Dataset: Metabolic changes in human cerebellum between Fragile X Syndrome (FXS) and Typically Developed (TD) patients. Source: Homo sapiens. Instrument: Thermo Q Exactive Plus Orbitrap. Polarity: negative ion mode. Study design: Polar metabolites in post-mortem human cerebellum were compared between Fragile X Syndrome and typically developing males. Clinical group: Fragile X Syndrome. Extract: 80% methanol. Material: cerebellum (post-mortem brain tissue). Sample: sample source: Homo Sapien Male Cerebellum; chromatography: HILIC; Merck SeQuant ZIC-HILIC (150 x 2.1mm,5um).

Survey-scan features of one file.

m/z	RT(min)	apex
722.353	2.43	2.6e5
717.693	2.46	4.6e5
133.991	2.46	3.3e5
129.091	2.55	3.8e5
80.964	2.55	2.6e5
94.979	2.58	2.5e5
106.040	2.60	3.0e6
107.035	2.60	9.9e5
109.039	2.60	7.1e5
132.056	2.60	6.1e5
145.051	2.60	6.0e5
91.029	2.60	3.2e5
148.051	2.60	2.7e5
82.028	2.60	2.7e5
171.067	2.60	2.4e5
131.035	2.60	2.4e5
134.035	2.60	2.3e5
136.051	2.60	2.2e5
150.066	2.60	2.2e5
157.051	2.60	2.1e5
93.033	2.65	1.1e6
91.021	2.70	2.9e5
129.091	2.75	3.9e5
107.035	2.75	3.0e5
133.991	2.75	2.2e5
91.021	2.77	3.0e5
89.023	2.77	2.1e5
83.024	2.82	5.8e5
145.051	2.82	3.3e5
91.029	2.82	2.2e5
134.894	2.85	2.8e5
94.979	2.87	3.0e5
129.091	2.97	4.2e5
134.894	2.97	2.6e5
106.040	2.99	1.3e6
117.927	3.02	2.4e5
134.893	3.07	2.7e5
190.054	3.09	8.0e5
83.024	3.11	5.6e5
107.035	3.11	4.9e5
145.051	3.11	3.4e5
178.050	3.14	2.8e5
121.028	3.16	3.0e5
129.091	3.21	3.7e5
94.979	3.21	2.8e5
80.964	3.21	2.5e5
121.040	3.24	2.4e5
133.991	3.26	2.3e5
134.894	3.29	2.7e5
89.023	3.29	2.1e5
106.040	3.31	2.0e6
107.035	3.31	5.1e5
132.056	3.31	3.7e5
145.051	3.31	2.9e5
129.091	3.38	4.0e5
166.053	3.41	1.4e6
93.033	3.48	1.1e6
183.065	3.50	2.9e5
134.894	3.53	2.8e5
129.091	3.55	4.2e5
89.023	3.55	2.1e5
146.024	3.58	2.4e5
94.979	3.65	2.8e5
106.040	3.68	1.1e6
109.039	3.68	3.2e5
134.894	3.68	2.6e5
129.091	3.75	3.9e5
94.979	3.75	3.0e5
129.091	3.82	3.8e5
107.035	3.85	4.9e5
132.056	3.85	3.4e5
145.051	3.85	3.0e5
166.053	3.92	1.3e6
134.894	3.92	3.1e5
80.964	3.97	2.5e5
111.019	3.99	1.6e6
145.051	3.99	2.7e5
129.091	4.02	4.3e5
115.075	4.04	4.0e5
133.991	4.04	2.2e5
84.008	4.04	2.1e5
89.023	4.07	2.2e5
107.035	4.14	5.5e5
145.051	4.14	2.7e5
106.040	4.16	1.4e6
107.035	4.19	4.1e5
103.039	4.19	4.0e5
89.023	4.26	2.2e5
129.091	4.29	4.2e5
107.035	4.29	3.1e5
94.979	4.43	3.4e5
134.894	4.46	4.1e5
107.035	4.46	3.1e5
109.039	4.46	3.0e5
134.046	4.46	3.0e5
80.964	4.46	2.6e5
89.023	4.46	2.4e5
218.103	4.51	1.1e6
129.091	4.51	4.1e5
318.029	4.51	2.2e5
